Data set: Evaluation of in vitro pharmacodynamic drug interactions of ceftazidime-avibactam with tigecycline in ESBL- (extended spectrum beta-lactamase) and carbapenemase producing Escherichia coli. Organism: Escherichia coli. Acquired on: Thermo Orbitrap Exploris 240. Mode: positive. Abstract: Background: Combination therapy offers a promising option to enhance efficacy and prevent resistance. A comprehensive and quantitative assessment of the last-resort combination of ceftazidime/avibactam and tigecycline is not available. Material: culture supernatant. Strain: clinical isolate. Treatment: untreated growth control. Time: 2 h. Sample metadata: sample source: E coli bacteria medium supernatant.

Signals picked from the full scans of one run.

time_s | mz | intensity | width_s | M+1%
776 | 278.1530 | 7.0e5 | 4 | -
777 | 150.0582 | 2.6e6 | 14 | -
777 | 285.2030 | 1.2e6 | 6 | 11
777 | 221.0766 | 5.1e5 | 7 | -
779 | 364.1347 | 5.8e5 | 6 | -
779 | 176.1157 | 6.2e6 | 7 | 7
779 | 523.3416 | 3.6e6 | 6 | 21
779 | 175.1136 | 2.9e6 | 7 | -
779 | 130.0973 | 1.4e6 | 8 | 9
779 | 175.1493 | 9.2e5 | 4 | -
779 | 355.2504 | 7.0e5 | 6 | -
779 | 175.1113 | 6.7e5 | 9 | -
779 | 371.2122 | 4.8e5 | 8 | -
780 | 175.1148 | 3.5e6 | 6 | -
780 | 175.1237 | 3.1e6 | 8 | -
780 | 177.1229 | 1.8e6 | 7 | 7
780 | 157.1082 | 1.4e6 | 7 | -
780 | 697.4526 | 1.3e6 | 6 | 29
780 | 175.0865 | 9.1e5 | 6 | -
780 | 180.1353 | 6.7e5 | 9 | -
781 | 70.0650 | 4.5e6 | 107 | -
781 | 399.2381 | 2.1e6 | 8 | 13
781 | 175.1504 | 6.4e5 | 8 | -
781 | 512.2933 | 5.5e5 | 7 | 27
782 | 171.1491 | 7.7e5 | 6 | -
782 | 197.1006 | 7.5e5 | 8 | -
782 | 175.0874 | 7.4e5 | 4 | -
782 | 175.1266 | 5.7e5 | 8 | -
785 | 131.1289 | 2.3e6 | 4 | -
786 | 86.0963 | 5.0e6 | 6 | -
786 | 285.0843 | 1.2e6 | 9 | 13
787 | 150.0581 | 2.6e6 | 8 | -
787 | 401.2140 | 8.0e5 | 6 | 22
787 | 429.2452 | 6.6e5 | 6 | 20
787 | 201.1107 | 5.2e5 | 6 | -
788 | 244.1654 | 4.5e6 | 18 | 13
788 | 118.0861 | 3.5e6 | 20 | -
788 | 416.2249 | 7.4e5 | 10 | 25
789 | 311.1731 | 8.7e5 | 6 | -
789 | 479.7237 | 6.3e5 | 9 | 42
789 | 239.1137 | 5.9e5 | 6 | -
789 | 427.7090 | 5.1e5 | 6 | 41
789 | 372.2238 | 5.1e5 | 13 | -
789 | 84.0792 | 5.0e5 | 6 | -
790 | 131.1289 | 4.7e6 | 5 | 6
791 | 166.0861 | 5.2e6 | 24 | -
791 | 72.0806 | 3.1e6 | 22 | -
791 | 303.1119 | 1.3e6 | 6 | 14
791 | 475.2616 | 4.9e5 | 8 | -
791 | 569.7594 | 4.8e5 | 8 | 47
792 | 103.1227 | 3.4e6 | 4 | -
792 | 130.0859 | 2.7e6 | 4 | -
792 | 256.6449 | 6.8e5 | 7 | -
792 | 373.2323 | 4.9e5 | 13 | 37
792 | 131.1289 | 3.8e6 | 3 | -
793 | 84.0806 | 5.4e6 | 3 | -
793 | 272.1715 | 1.8e6 | 21 | -
793 | 131.0893 | 1.7e6 | 3 | -
793 | 512.2822 | 1.0e6 | 8 | 26
793 | 797.4137 | 5.0e5 | 8 | 45
794 | 346.2081 | 2.3e6 | 7 | 25
794 | 358.2081 | 1.5e6 | 12 | -
795 | 225.1265 | 5.4e6 | 12 | 10
795 | 213.0980 | 8.6e5 | 10 | -
795 | 87.0933 | 7.2e5 | 13 | -
795 | 69.0697 | 6.3e5 | 12 | -
795 | 286.1506 | 5.5e5 | 6 | -
795 | 228.4165 | 5.4e5 | 9 | -
795 | 284.1714 | 5.1e5 | 11 | -
796 | 153.1327 | 5.6e6 | 5 | -
796 | 371.2319 | 8.3e5 | 11 | -
796 | 104.1199 | 5.6e5 | 11 | -
796 | 131.0829 | 4.9e5 | 4 | -
797 | 101.1072 | 9.2e5 | 9 | -
797 | 317.1928 | 6.4e5 | 9 | -
797 | 228.4188 | 5.5e5 | 11 | -
797 | 477.2699 | 5.3e5 | 6 | -
798 | 148.1096 | 2.6e6 | 9 | 11
798 | 275.2074 | 5.0e5 | 11 | -
799 | 136.1062 | 1.9e6 | 9 | -
799 | 542.2925 | 1.3e6 | 9 | 24
799 | 373.2078 | 7.1e5 | 6 | -
800 | 439.2182 | 4.1e6 | 7 | 19
800 | 173.1283 | 5.6e5 | 12 | -
800 | 467.2244 | 5.5e5 | 8 | -
801 | 70.0650 | 3.3e6 | 8 | -
801 | 396.2363 | 7.3e5 | 11 | 41
802 | 277.1390 | 2.3e6 | 7 | 12
802 | 147.0888 | 7.1e5 | 6 | -
802 | 459.2670 | 5.8e5 | 7 | 29
803 | 333.2128 | 5.6e6 | 7 | 14
804 | 375.2235 | 4.0e6 | 7 | 16
804 | 490.2502 | 3.4e6 | 6 | 22
804 | 262.1395 | 2.4e6 | 6 | 12
804 | 331.2085 | 1.3e6 | 7 | 13
804 | 388.2188 | 7.0e5 | 13 | -
804 | 569.7770 | 6.3e5 | 12 | 63
804 | 557.3034 | 2.5e6 | 8 | 29
804 | 695.3275 | 8.2e5 | 14 | 65
805 | 507.2774 | 2.3e6 | 11 | 52
805 | 218.1497 | 1.9e6 | 6 | 11
805 | 494.3079 | 7.3e5 | 14 | -
805 | 376.2187 | 7.0e5 | 7 | -
806 | 445.2402 | 5.3e5 | 9 | 19
807 | 70.0650 | 3.5e6 | 6 | -
808 | 258.1446 | 6.9e5 | 6 | 11
809 | 285.2030 | 2.7e6 | 8 | 14
809 | 150.0581 | 2.5e6 | 20 | -
809 | 249.0451 | 1.5e6 | 6 | -
809 | 245.0380 | 9.1e5 | 6 | -
810 | 304.1613 | 1.5e6 | 6 | 16
810 | 143.1052 | 6.4e5 | 6 | -
811 | 148.1161 | 1.7e6 | 6 | -
811 | 304.1743 | 6.4e5 | 7 | -
812 | 72.0806 | 3.3e6 | 14 | -
813 | 118.0861 | 3.7e6 | 18 | -
813 | 150.0581 | 2.9e6 | 11 | -
813 | 132.0653 | 1.3e6 | 79 | -
814 | 213.0980 | 4.2e6 | 7 | 10
815 | 526.2431 | 5.9e5 | 9 | 17
816 | 276.1663 | 2.6e6 | 7 | 11
816 | 156.0765 | 1.4e6 | 75 | -
816 | 501.3753 | 1.2e6 | 10 | 23
816 | 690.3116 | 8.1e5 | 12 | 72
816 | 290.1456 | 9.6e5 | 6 | -
816 | 289.1867 | 7.6e5 | 9 | 15
816 | 251.1915 | 5.5e5 | 8 | 38
817 | 166.0860 | 4.6e6 | 6 | -
817 | 397.2555 | 2.4e6 | 8 | 17
817 | 409.7524 | 5.3e5 | 8 | 45
818 | 427.7090 | 9.4e5 | 10 | 48
818 | 360.1986 | 7.2e5 | 7 | 15
819 | 354.1769 | 7.1e5 | 7 | 17
819 | 267.1086 | 5.8e5 | 6 | 15
820 | 115.0864 | 4.2e6 | 4 | 3
820 | 276.1551 | 1.7e6 | 6 | 11
820 | 247.1532 | 6.0e5 | 7 | -
823 | 70.0650 | 6.3e6 | 30 | 5
823 | 166.0860 | 5.0e6 | 9 | -
823 | 134.1003 | 8.4e5 | 7 | 11
824 | 490.2502 | 1.7e6 | 6 | 24
824 | 766.8691 | 5.6e5 | 11 | 66
825 | 301.2230 | 3.1e6 | 15 | 13
825 | 262.1394 | 2.9e6 | 6 | 10
825 | 481.3161 | 6.3e5 | 6 | 19
826 | 129.1020 | 3.6e6 | 9 | -
826 | 240.1704 | 7.3e5 | 7 | 18
826 | 258.1942 | 7.0e5 | 7 | 14
826 | 120.5888 | 6.0e5 | 8 | -
827 | 588.4069 | 3.2e6 | 8 | 30
828 | 150.0581 | 2.6e6 | 6 | -
828 | 294.7073 | 2.3e6 | 8 | 28
828 | 439.1947 | 5.6e5 | 6 | -
828 | 526.2976 | 5.4e5 | 9 | 29
828 | 118.0861 | 3.4e6 | 42 | -
828 | 450.7116 | 5.9e5 | 6 | 37
829 | 577.7746 | 6.7e5 | 12 | 51
829 | 266.1659 | 6.3e5 | 7 | 20
830 | 243.1085 | 1.3e6 | 7 | 9
830 | 213.1345 | 8.0e5 | 11 | 27
830 | 512.2821 | 7.4e5 | 15 | -
831 | 166.0860 | 4.9e6 | 5 | -
831 | 425.2615 | 3.5e6 | 11 | 19
831 | 72.0806 | 3.2e6 | 6 | -
831 | 150.0581 | 2.5e6 | 5 | -
831 | 374.2143 | 5.6e5 | 8 | 18
832 | 104.0704 | 2.0e6 | 14 | -
832 | 277.1634 | 9.8e5 | 8 | -
832 | 74.0599 | 6.3e5 | 12 | -
833 | 425.2138 | 7.6e5 | 7 | 17
833 | 256.6449 | 6.1e5 | 10 | -
833 | 390.2092 | 5.9e5 | 8 | -
833 | 276.1563 | 5.4e5 | 9 | -
834 | 72.0806 | 2.8e6 | 6 | -
834 | 467.7056 | 6.7e5 | 6 | 41
835 | 150.0581 | 2.5e6 | 21 | -
835 | 200.1392 | 1.8e6 | 8 | 15
835 | 219.1471 | 9.1e5 | 12 | 9
835 | 240.1315 | 6.9e5 | 11 | 10
835 | 436.1985 | 5.2e5 | 8 | 49
836 | 360.1986 | 1.2e6 | 7 | 14
837 | 690.3116 | 2.0e6 | 14 | 70
837 | 84.0806 | 1.3e6 | 11 | -
837 | 479.2223 | 6.1e5 | 6 | 40
838 | 218.1427 | 5.7e5 | 14 | -
838 | 231.1338 | 5.5e5 | 7 | -
840 | 72.0806 | 3.1e6 | 16 | -
840 | 201.1232 | 2.7e6 | 8 | 9
842 | 294.1479 | 3.7e6 | 10 | 13
842 | 724.3724 | 5.1e5 | 17 | 40
843 | 577.2820 | 5.7e5 | 8 | 21
844 | 166.0860 | 4.5e6 | 7 | -
844 | 87.0996 | 5.8e5 | 75 | -
844 | 74.0599 | 5.7e5 | 4 | -
846 | 230.1497 | 1.0e6 | 8 | 11
846 | 334.1606 | 6.8e5 | 7 | 17
846 | 249.1577 | 6.0e5 | 9 | 10
847 | 489.2410 | 6.6e5 | 7 | -
848 | 503.3183 | 8.0e5 | 7 | 23
848 | 405.1979 | 6.2e5 | 6 | 19
848 | 486.2485 | 4.9e5 | 9 | 45
849 | 186.0160 | 5.1e6 | 10 | 3
849 | 88.0391 | 2.4e6 | 10 | 3
849 | 103.1228 | 1.3e6 | 76 | -
849 | 405.2089 | 9.9e5 | 6 | 14
849 | 252.1629 | 6.1e5 | 7 | 21
849 | 393.1985 | 5.5e5 | 8 | 48
850 | 371.0248 | 6.9e5 | 8 | -
850 | 256.6448 | 6.7e5 | 8 | -
851 | 361.1828 | 3.7e6 | 6 | 14
851 | 304.1612 | 1.2e6 | 6 | 12
852 | 275.1712 | 9.3e5 | 7 | 10
852 | 303.1773 | 7.7e5 | 9 | -
853 | 425.2140 | 3.6e6 | 6 | 18
853 | 719.8673 | 5.1e5 | 16 | -
853 | 532.2721 | 6.5e5 | 6 | 20
854 | 222.6556 | 6.0e5 | 9 | 21
856 | 104.0705 | 2.0e6 | 26 | -
856 | 573.2985 | 1.7e6 | 6 | 25
856 | 84.0806 | 8.4e5 | 18 | -
856 | 186.1236 | 5.4e5 | 6 | -
856 | 347.1923 | 5.4e5 | 10 | 19
856 | 531.2517 | 4.9e5 | 7 | 20
857 | 163.1076 | 4.5e6 | 6 | 8
857 | 718.8646 | 1.7e6 | 14 | 70
857 | 333.1878 | 1.3e6 | 7 | 14
857 | 318.2133 | 1.2e6 | 6 | 15
857 | 145.0970 | 8.8e5 | 7 | -
857 | 275.2074 | 8.5e5 | 17 | 13
857 | 128.0704 | 7.9e5 | 11 | -
857 | 428.7352 | 4.9e5 | 13 | 49
858 | 338.1820 | 3.5e6 | 6 | 18
858 | 261.1556 | 1.0e6 | 6 | 9
858 | 494.3080 | 8.2e5 | 13 | 30
858 | 529.7406 | 5.7e5 | 7 | 44
860 | 258.1446 | 1.0e6 | 6 | 12
860 | 377.2027 | 6.6e5 | 7 | 16
861 | 285.1653 | 1.8e6 | 8 | 11
861 | 669.6609 | 6.1e5 | 15 | -
861 | 570.7849 | 5.7e5 | 11 | 65
862 | 72.0806 | 2.8e6 | 9 | -
863 | 328.0627 | 6.3e5 | 6 | -
864 | 310.1757 | 2.5e6 | 6 | 17
865 | 130.0861 | 2.1e6 | 9 | -
865 | 652.8195 | 8.5e5 | 11 | 75
865 | 297.0478 | 2.1e6 | 9 | 10
865 | 447.2304 | 1.2e6 | 6 | 15
865 | 668.9926 | 1.1e6 | 15 | 100
865 | 74.0599 | 5.9e5 | 23 | -
866 | 397.2723 | 8.7e5 | 11 | 15
866 | 590.8060 | 8.6e5 | 13 | 61
867 | 322.7077 | 1.1e6 | 9 | 27
867 | 199.6330 | 1.0e6 | 9 | -
867 | 699.8507 | 6.9e5 | 12 | 65
867 | 613.3292 | 6.5e5 | 23 | 24
868 | 166.0860 | 4.8e6 | 26 | -
868 | 150.0581 | 2.8e6 | 15 | -
868 | 391.1932 | 1.7e6 | 9 | 18
868 | 419.2371 | 7.3e5 | 7 | 21
869 | 360.1986 | 2.3e6 | 7 | 16
869 | 319.1720 | 8.2e5 | 7 | 12
869 | 793.5024 | 6.6e5 | 7 | 43
870 | 199.1313 | 3.9e6 | 11 | -
870 | 190.6180 | 2.4e6 | 10 | 21
870 | 397.2380 | 1.0e6 | 11 | -
871 | 166.0860 | 4.6e6 | 4 | -
871 | 208.6524 | 3.7e6 | 10 | 20
871 | 89.1071 | 1.9e6 | 8 | 5
871 | 269.1605 | 8.7e5 | 13 | -
871 | 397.2415 | 7.6e5 | 12 | -
871 | 700.4085 | 5.2e5 | 6 | -
873 | 416.2975 | 5.5e6 | 10 | 20
873 | 251.1662 | 7.0e5 | 7 | -
873 | 607.3148 | 6.3e5 | 6 | 24
873 | 298.1369 | 6.2e5 | 10 | -
874 | 147.1126 | 4.5e6 | 4 | -
874 | 551.3028 | 2.0e6 | 6 | 20
874 | 305.1583 | 1.4e6 | 6 | -
874 | 277.1523 | 9.5e5 | 6 | -
874 | 259.1287 | 8.8e5 | 6 | -
874 | 84.0791 | 4.9e5 | 7 | 13
875 | 166.0860 | 4.7e6 | 14 | -
875 | 150.0581 | 2.9e6 | 6 | -
875 | 84.0806 | 8.3e5 | 14 | 8
876 | 531.3243 | 9.3e5 | 15 | 24
876 | 640.3131 | 5.6e5 | 9 | -
877 | 266.1659 | 1.3e6 | 16 | 28
877 | 222.6555 | 5.7e5 | 8 | 24
878 | 218.1497 | 3.5e6 | 6 | 9
878 | 256.1266 | 6.0e5 | 5 | -
879 | 276.1659 | 2.0e6 | 6 | 12
879 | 216.1341 | 1.2e6 | 6 | 12
879 | 639.8119 | 7.4e5 | 11 | 25
879 | 235.1419 | 7.4e5 | 6 | -
880 | 363.1871 | 7.5e5 | 6 | 16
880 | 471.3285 | 6.3e5 | 7 | -
881 | 291.1659 | 9.8e5 | 8 | 11
881 | 333.1765 | 5.1e5 | 8 | 20
881 | 257.0531 | 5.0e5 | 8 | -
882 | 494.2459 | 6.5e5 | 15 | 44
883 | 72.0806 | 5.3e6 | 10 | -
884 | 402.2092 | 5.7e5 | 7 | 15
884 | 427.0948 | 5.5e5 | 6 | -
885 | 503.3182 | 7.5e5 | 8 | 22
886 | 275.1711 | 2.9e6 | 6 | 11
886 | 303.1772 | 2.3e6 | 6 | 13
886 | 388.2915 | 1.1e6 | 7 | 22
886 | 828.4013 | 7.4e5 | 14 | 83
887 | 632.3716 | 7.3e5 | 7 | 31
887 | 287.0636 | 5.9e5 | 8 | -
888 | 248.1602 | 3.1e6 | 6 | 10
888 | 316.6896 | 2.2e6 | 9 | 33
889 | 719.8540 | 1.6e6 | 12 | -
889 | 287.1480 | 6.1e5 | 9 | 27
890 | 130.0860 | 1.8e6 | 6 | -
890 | 480.2389 | 9.4e5 | 11 | 72
890 | 573.2883 | 6.2e5 | 9 | 23
890 | 262.1395 | 4.0e6 | 5 | 10
890 | 433.2037 | 7.1e5 | 6 | 16
891 | 290.1455 | 4.5e6 | 6 | 11
891 | 416.2976 | 1.9e6 | 8 | 18
891 | 720.3554 | 1.4e6 | 12 | -
891 | 208.6525 | 1.1e6 | 8 | -
892 | 166.0860 | 4.6e6 | 9 | -
892 | 130.0861 | 1.8e6 | 119 | -
892 | 374.2759 | 1.3e6 | 8 | 19
892 | 84.0806 | 8.6e5 | 15 | -
892 | 720.8568 | 5.1e5 | 12 | -
893 | 147.1126 | 3.7e6 | 18 | -
893 | 217.1180 | 1.2e6 | 6 | 9
893 | 405.1977 | 6.3e5 | 6 | 20
893 | 408.2036 | 5.1e5 | 6 | 42
893 | 235.1418 | 4.8e5 | 6 | -
894 | 377.1664 | 7.8e5 | 6 | 18
894 | 445.3129 | 7.2e5 | 7 | 25
894 | 513.2719 | 6.5e5 | 8 | 52
894 | 431.2357 | 6.0e5 | 6 | 17
897 | 72.0806 | 4.0e6 | 7 | -
897 | 70.0650 | 3.8e6 | 48 | -
897 | 118.0861 | 3.4e6 | 42 | -
897 | 132.0653 | 1.2e6 | 74 | -
897 | 74.0599 | 6.2e5 | 23 | -
898 | 261.1556 | 9.1e5 | 6 | 10
898 | 436.7326 | 7.3e5 | 13 | 50
898 | 390.2093 | 5.9e5 | 6 | 14
899 | 361.1827 | 2.5e6 | 6 | 14
900 | 166.0861 | 4.7e6 | 8 | -
902 | 84.0803 | 4.8e5 | 8 | -
903 | 281.1512 | 5.3e5 | 8 | -
903 | 333.1766 | 5.1e5 | 7 | 16
904 | 72.0806 | 3.3e6 | 13 | -
904 | 150.0581 | 2.8e6 | 29 | -
904 | 117.0741 | 1.2e6 | 4 | -
905 | 304.1612 | 4.7e6 | 8 | 13
905 | 166.0861 | 4.6e6 | 5 | -
907 | 276.1551 | 5.6e6 | 7 | 13
907 | 174.1347 | 3.2e6 | 7 | 8
907 | 187.1075 | 1.4e6 | 8 | 10
907 | 205.1374 | 1.3e6 | 7 | 8
907 | 315.7000 | 5.7e5 | 9 | 47
908 | 363.1872 | 6.1e5 | 6 | 20
909 | 120.0653 | 1.2e6 | 6 | -
909 | 325.1602 | 9.4e5 | 7 | 16
910 | 391.1821 | 8.0e5 | 7 | 13
910 | 555.2879 | 6.4e5 | 11 | 51
911 | 349.1714 | 5.4e5 | 6 | 18
912 | 150.0581 | 2.7e6 | 12 | -
912 | 290.1456 | 7.1e5 | 6 | -
914 | 488.5706 | 7.2e5 | 24 | 77
915 | 194.6494 | 9.3e5 | 9 | 20
915 | 732.3516 | 9.1e5 | 21 | 62
915 | 146.1286 | 1.7e6 | 7 | 6
915 | 473.3442 | 1.4e6 | 8 | 25
918 | 147.1126 | 3.1e6 | 4 | -
918 | 84.0806 | 6.8e5 | 7 | -
919 | 166.0860 | 4.7e6 | 15 | -
919 | 104.0704 | 2.2e6 | 93 | -
919 | 90.0548 | 1.7e6 | 48 | -
919 | 120.0653 | 1.3e6 | 18 | -
919 | 100.0755 | 9.2e5 | 382 | -
921 | 262.1508 | 1.0e6 | 6 | 9
921 | 494.2458 | 9.5e5 | 8 | 35
921 | 489.3390 | 7.4e5 | 8 | 26
921 | 499.7538 | 6.8e5 | 14 | 12
922 | 517.3338 | 2.2e6 | 7 | 26
923 | 259.1707 | 5.2e5 | 6 | 21
924 | 383.2398 | 1.9e6 | 7 | 20
924 | 528.7746 | 5.8e5 | 13 | 39
924 | 479.9193 | 5.0e5 | 10 | 63
925 | 436.7144 | 9.5e5 | 12 | 34
926 | 234.1446 | 3.3e6 | 6 | 9
927 | 703.3522 | 8.0e5 | 18 | 12
927 | 555.2635 | 7.0e5 | 14 | 77
927 | 166.0860 | 4.3e6 | 6 | -
928 | 84.0806 | 6.3e5 | 14 | -
929 | 462.2561 | 2.1e6 | 12 | 42
932 | 215.6477 | 1.3e6 | 7 | 19
932 | 381.2242 | 1.1e6 | 7 | 17
932 | 703.0178 | 7.9e5 | 24 | -
933 | 273.0480 | 1.1e6 | 11 | 8
